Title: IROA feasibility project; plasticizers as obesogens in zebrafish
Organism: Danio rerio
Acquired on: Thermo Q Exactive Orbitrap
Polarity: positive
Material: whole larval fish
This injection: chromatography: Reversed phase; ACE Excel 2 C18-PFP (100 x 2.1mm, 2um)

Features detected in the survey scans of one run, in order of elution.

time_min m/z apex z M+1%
0.90 187.024 1.0e5 - -
0.90 250.159 1.0e5 - -
0.90 419.216 6.1e4 - -
0.90 173.092 5.3e4 - -
0.90 152.947 4.4e4 - -
0.90 183.032 5.1e4 - -
0.90 160.518 4.9e4 - -
0.91 205.081 2.5e5 1 8
0.91 262.102 9.0e4 - -
0.91 353.593 4.5e4 - -
0.91 104.070 2.5e5 - -
0.91 196.072 1.7e5 - -
0.91 90.092 1.2e5 - -
0.91 191.102 9.9e4 - -
0.91 152.584 7.5e4 - -
0.91 179.004 6.4e4 - -
0.91 245.135 5.0e4 - -
0.92 82.026 1.7e5 - -
0.92 267.118 7.5e4 - -
0.92 102.535 4.5e4 - -
0.92 117.085 2.1e5 - -
0.92 249.107 6.5e4 - -
0.93 253.127 5.4e4 - -
0.93 152.022 5.1e4 - -
0.93 122.019 2.4e5 - -
0.93 184.094 2.1e5 1 8
0.93 184.071 1.0e5 - -
0.93 268.112 6.1e4 - -
0.94 200.068 4.4e4 - -
0.94 166.026 1.3e5 - -
0.94 154.518 5.0e4 - -
0.94 210.060 1.6e5 1 7
0.94 215.016 8.8e4 - -
0.94 171.028 7.9e4 - -
0.94 128.070 6.1e4 - -
0.94 157.021 5.5e4 - -
0.94 205.118 4.4e4 - -
0.96 113.038 1.2e5 - -
0.96 180.990 9.4e4 - -
0.96 136.543 7.5e4 - -
0.96 317.081 2.6e5 1 14
0.96 353.090 9.9e4 - -
0.97 160.037 2.9e5 1 8
0.97 219.098 1.0e5 - -
0.97 193.989 7.7e4 - -
0.97 176.011 7.5e4 - -
0.97 214.081 5.9e4 - -
0.97 104.034 5.1e4 - -
0.97 120.077 6.4e4 - -
0.98 282.117 3.4e5 1 10
0.98 181.049 9.3e4 2 15
0.98 169.541 6.9e4 2 16
0.99 102.535 5.7e4 - -
1.00 120.065 5.9e4 - -
1.01 83.022 2.2e5 - -
1.01 324.059 9.4e4 1 11
1.01 185.030 5.2e4 - -
1.01 166.084 1.2e5 - -
1.01 249.108 8.3e4 - -
1.02 162.008 1.0e5 - -
1.02 126.027 5.4e4 - -
1.02 276.118 4.3e4 - -
1.02 175.107 1.2e5 - -
1.02 104.045 5.6e4 - -
1.03 121.072 6.7e4 - -
1.04 129.102 2.0e5 1 6
1.04 147.112 1.6e5 1 7
1.04 117.102 1.1e5 - -
1.04 232.012 5.2e4 - -
1.04 105.002 5.2e4 - -
1.04 190.986 3.5e5 1 5
1.04 229.974 2.6e5 1 8
1.04 218.981 2.3e5 - -
1.04 208.996 1.5e5 - -
1.04 152.055 1.5e5 - -
1.04 135.029 1.5e5 - -
1.04 214.002 1.2e5 - -
1.04 306.997 1.1e5 1 8
1.04 140.005 9.3e4 - -
1.04 126.017 8.7e4 - -
1.04 107.504 8.5e4 - -
1.04 178.993 8.1e4 - -
1.04 117.012 6.7e4 - -
1.04 114.007 6.2e4 - -
1.05 172.976 1.7e5 - -
1.05 189.123 4.4e4 - -
1.05 137.023 1.2e5 - -
1.06 148.060 1.7e5 - -
1.06 216.072 1.2e5 - -
1.06 106.050 5.4e4 - -
1.06 295.095 1.5e5 1 12
1.06 199.063 1.3e5 2 25
1.06 175.071 4.9e4 - -
1.07 180.077 3.0e5 - -
1.07 156.076 3.0e5 - -
1.07 152.082 2.2e5 - -
1.07 189.023 2.0e5 2 15
1.07 417.148 1.5e5 1 18
1.07 111.039 1.4e5 - -
1.07 282.038 6.5e4 - -
1.07 315.167 4.7e4 - -
1.07 173.164 2.2e5 1 9
1.07 82.052 8.4e4 - -
1.07 108.536 8.4e4 - -
1.07 84.064 7.6e4 - -
1.08 101.527 1.3e5 - -
1.08 162.533 5.6e4 - -
1.08 95.060 4.7e4 - -
1.08 289.022 3.7e5 1 9
1.08 171.025 2.0e5 2 15
1.08 233.049 2.0e5 2 20
1.08 304.994 1.9e5 1 13
1.08 140.023 1.3e5 - -
1.08 232.030 1.3e5 - -
1.08 222.096 1.1e5 - -
1.08 173.044 8.3e4 - -
1.08 152.547 7.9e4 - -
1.08 155.034 6.0e4 - -
1.08 149.028 6.0e4 - -
1.09 141.054 3.6e5 1 7
1.09 169.049 2.8e5 1 10
1.09 126.066 2.2e5 - -
1.09 326.074 1.8e5 2 26
1.09 159.517 1.2e5 - -
1.09 131.017 9.9e4 - -
1.09 150.512 9.8e4 - -
1.09 236.043 9.0e4 - -
1.09 244.557 8.0e4 - -
1.09 303.986 7.9e4 - -
1.09 143.542 7.5e4 - -
1.09 153.528 5.7e4 - -
1.09 493.086 5.3e4 - -
1.09 204.063 4.8e4 - -
1.09 127.039 4.7e4 - -
1.09 250.129 4.5e4 - -
1.09 136.526 1.3e5 - -
1.09 431.115 7.9e4 - -
1.09 113.060 5.6e4 - -
1.09 143.027 5.0e4 - -
1.09 155.050 4.7e4 2 23
1.10 322.148 4.9e4 - -
1.10 185.064 4.7e4 - -
1.10 79.520 8.8e4 - -
1.10 243.027 7.4e4 - -
1.11 119.083 1.8e5 - -
1.11 245.112 1.5e5 - -
1.11 202.039 6.4e4 - -
1.11 285.084 1.5e5 1 13
1.11 236.149 4.7e4 - -
1.12 258.131 4.7e4 - -
1.13 434.118 7.0e4 2 42
1.13 255.096 3.7e5 1 12
1.13 123.055 1.1e5 - -
1.13 159.076 7.5e4 - -
1.13 74.096 1.2e5 - -
1.15 177.039 1.7e5 1 6
1.15 146.520 7.9e4 - -
1.15 151.084 7.2e4 - -
1.15 124.079 7.1e4 - -
1.15 109.019 7.0e4 - -
1.15 176.128 6.4e4 - -
1.15 157.035 6.2e4 - -
1.15 158.029 5.5e4 - -
1.15 194.066 4.9e4 - -
1.15 325.043 4.7e4 - -
1.15 97.534 4.7e4 - -
1.15 97.512 4.5e4 - -
1.15 131.034 7.9e4 - -
1.15 130.590 6.6e4 - -
1.15 203.150 5.7e4 - -
1.16 121.096 1.0e5 - -
1.16 260.171 8.0e4 - -
1.16 173.092 7.3e4 - -
1.16 123.103 6.1e4 - -
1.16 176.103 5.0e4 - -
1.17 187.107 2.3e5 1 8
1.17 205.118 2.0e5 1 9
1.17 268.112 8.1e4 - -
1.17 244.129 7.3e4 - -
1.17 260.072 4.5e4 - -
1.17 148.096 4.5e4 - -
1.17 190.963 1.3e5 - -
1.17 159.112 7.8e4 - -
1.17 130.602 7.0e4 - -
1.17 118.122 6.6e4 - -
1.17 134.081 5.4e4 - -
1.18 203.114 5.2e4 - -
1.18 110.013 7.8e4 - -
1.18 92.026 4.9e4 - -
1.18 126.536 4.9e4 - -
1.18 177.024 4.9e4 - -
1.18 85.510 4.5e4 - -
1.19 152.002 2.1e5 1 6
1.19 94.515 1.8e5 - -
1.19 110.975 1.4e5 - -
1.19 170.012 3.6e5 1 6
1.19 130.526 3.0e5 - -
1.19 128.986 1.8e5 - -
1.19 165.007 1.4e5 - -
1.19 115.530 1.4e5 - -
1.19 216.017 1.1e5 - -
1.19 237.028 1.0e5 - -
1.19 219.018 1.0e5 - -
1.19 188.987 9.3e4 - -
1.19 128.950 6.6e4 - -
1.19 230.982 6.3e4 - -
1.20 106.023 2.9e5 - -
1.20 135.003 2.0e5 - -
1.20 146.997 1.6e5 - -
1.20 265.023 1.2e5 1 9
1.20 155.028 1.2e5 2 11
1.20 112.526 1.1e5 - -
1.20 185.985 9.5e4 - -
1.20 133.061 9.0e4 - -
1.20 139.531 8.7e4 - -
1.20 170.977 8.1e4 - -
1.20 104.022 7.5e4 - -
1.20 176.029 7.1e4 - -
1.20 119.519 5.6e4 - -
1.20 117.025 5.6e4 - -
1.20 201.006 5.4e4 - -
1.20 206.033 5.2e4 - -
1.20 140.987 4.8e4 - -
1.20 113.021 4.6e4 - -
1.20 227.011 4.4e4 - -
1.20 515.143 5.1e4 2 50
1.21 219.098 1.1e5 - -
1.21 134.117 6.5e4 - -
1.21 277.102 5.2e4 - -
1.21 212.102 1.9e5 1 9
1.23 142.041 1.7e5 - -
1.23 141.065 1.5e5 1 6
1.23 329.080 5.9e4 - -
1.25 189.123 8.3e4 1 9
1.25 143.039 5.8e4 - -
1.26 82.537 1.9e5 - -
1.26 120.024 1.8e5 - -
1.26 130.086 6.5e4 - -
1.26 169.013 5.1e4 - -
1.26 201.039 9.1e4 - -
1.26 189.087 7.8e4 - -
1.27 145.035 1.2e5 - -
1.28 159.112 8.0e4 - -
1.28 244.129 5.9e4 - -
1.28 115.050 1.4e5 - -
1.29 88.076 1.2e5 - -
1.29 164.994 5.8e4 - -
1.29 131.081 4.5e4 - -
1.31 211.002 5.0e4 - -
1.32 162.076 5.1e4 - -
1.34 245.112 6.6e4 - -
1.35 126.026 1.3e5 - -
1.35 114.518 8.6e4 - -
1.37 148.019 8.2e4 - -
1.38 150.058 1.1e5 - -
1.39 146.029 7.1e4 - -
1.40 213.018 7.9e4 - -
1.40 134.520 7.4e4 - -
1.40 255.029 5.7e4 - -
1.40 88.039 1.2e5 - -
1.40 232.012 8.7e4 - -
1.40 190.002 7.7e4 - -
1.40 116.034 7.0e4 - -
1.40 116.510 5.8e4 - -
1.41 125.515 2.6e5 - -
1.41 130.050 1.4e5 - -
1.41 137.525 7.7e4 - -
1.41 195.029 7.6e4 2 16
1.44 136.062 9.7e4 - -
1.44 144.038 8.7e4 - -
1.44 107.070 6.8e4 - -
1.44 246.043 6.2e4 - -
1.44 124.097 6.2e4 - -
1.44 155.016 4.6e4 - -
1.44 129.052 3.4e5 1 5
1.44 167.041 2.1e5 2 14
1.44 153.053 2.0e5 - -
1.44 333.074 1.3e5 1 13
1.44 291.117 9.0e4 1 12
1.45 197.115 6.4e4 - -
1.45 79.520 8.2e4 - -
1.46 198.062 5.5e4 - -
1.47 190.013 2.6e5 - -
1.47 150.078 1.0e5 - -
1.48 173.092 5.2e4 - -
1.54 308.090 6.9e4 1 16
1.54 130.098 8.7e4 - -
1.56 383.153 4.4e4 1 16
1.57 266.073 1.3e5 1 10
1.57 167.041 1.1e5 2 17
1.57 155.016 6.0e4 - -
1.57 169.061 3.7e5 1 8
1.57 124.063 2.8e5 1 6
1.57 333.074 2.0e5 1 16
1.57 246.043 7.3e4 1 12
1.58 142.041 6.3e4 - -
1.58 165.044 1.7e5 2 15
1.58 146.092 1.4e5 - -
1.59 210.076 1.8e5 1 12
1.60 90.977 9.5e4 - -
1.60 212.102 5.9e4 - -
1.61 257.096 4.7e4 - -
1.63 97.029 3.0e5 1 5
1.63 115.039 1.0e5 - -
1.63 129.055 4.9e4 - -
1.63 324.059 4.8e4 - -
1.64 113.060 1.2e5 - -
1.64 223.987 5.4e4 - -
1.67 199.105 1.4e5 1 5
1.68 125.032 1.3e5 - -
1.68 103.050 1.3e5 - -
1.69 162.076 7.0e4 - -
1.70 89.071 6.2e4 - -
1.70 223.522 3.8e5 1 3
1.70 90.020 7.3e4 - -
1.71 190.143 3.7e5 - -
1.71 214.516 2.1e5 - -
1.71 197.064 8.0e4 - -
1.71 371.036 7.5e4 1 15
1.72 224.024 6.3e4 2 18
1.72 222.503 5.6e4 2 19
1.73 79.520 9.9e4 - -
1.73 102.535 5.7e4 - -
1.73 104.524 4.6e4 - -
1.74 109.029 8.7e4 - -
1.74 132.031 4.3e4 - -
1.75 143.539 7.8e4 - -
1.75 111.531 7.1e4 - -
1.75 120.536 6.9e4 - -
1.75 123.026 6.8e4 - -
1.75 232.012 5.1e4 - -
1.75 152.031 3.2e5 - -
1.75 134.534 2.5e5 - -
1.75 84.044 8.3e4 - -
1.75 331.159 6.5e4 - -
1.75 100.023 6.0e4 - -
1.75 155.031 5.8e4 - -
1.77 170.032 1.1e5 - -
1.78 270.998 1.5e5 - -
1.78 252.988 1.0e5 - -
1.78 191.017 7.2e4 - -
1.78 162.024 6.5e4 - -
1.78 142.025 4.4e4 - -
1.78 185.030 2.5e5 1 5
1.79 364.065 2.2e5 1 14
1.81 203.018 4.5e4 - -
1.82 290.134 4.4e4 - -
1.83 215.078 1.0e5 - -
1.83 361.183 7.0e4 - -
1.83 158.030 5.0e4 - -
1.83 232.076 4.8e4 - -
1.83 116.024 2.1e5 - -
1.83 435.047 1.3e5 - -
1.83 278.027 7.3e4 - -
1.83 176.998 7.0e4 - -
1.83 226.014 6.4e4 1 21
1.83 151.042 6.2e4 - -
1.83 128.009 5.8e4 - -
1.83 180.040 4.8e4 - -
1.83 136.039 4.6e4 - -
1.84 139.518 3.9e5 - -
1.84 125.018 3.4e5 - -
1.84 283.007 3.0e5 - -
1.84 293.999 2.5e5 1 6
1.84 317.051 1.7e5 - -
1.84 237.010 1.5e5 - -
1.84 419.083 1.3e5 - -
1.84 255.011 1.2e5 - -
1.84 149.024 9.1e4 - -
1.84 243.018 8.9e4 - -
1.84 244.112 8.5e4 - -
1.84 137.015 7.6e4 - -
1.84 247.998 7.6e4 - -
1.84 126.514 7.4e4 - -
1.84 194.524 6.8e4 - -
1.84 237.000 6.3e4 - -
1.84 140.534 6.0e4 - -
1.84 217.526 5.2e4 - -
1.84 133.032 1.3e5 - -
1.84 121.072 1.2e5 - -
1.84 72.007 6.8e4 - -
1.84 297.972 6.8e4 - -
1.84 157.027 6.3e4 - -
1.84 146.020 6.1e4 - -
1.85 236.110 8.0e4 - -
1.85 190.499 4.5e4 - -
1.86 244.129 1.6e5 - -
1.86 89.035 1.6e5 - -
1.86 168.065 1.9e5 - -
1.86 150.055 5.4e4 - -
1.94 175.107 1.1e5 - -
1.94 252.075 2.0e5 2 26
1.96 117.519 6.3e4 - -
1.97 138.043 2.9e5 - -
1.97 183.051 1.5e5 1 7
1.97 126.524 1.3e5 - -
1.97 273.084 1.2e5 1 11
1.97 220.998 9.9e4 - -
1.97 276.107 5.4e4 - -
1.97 175.002 3.0e5 1 5
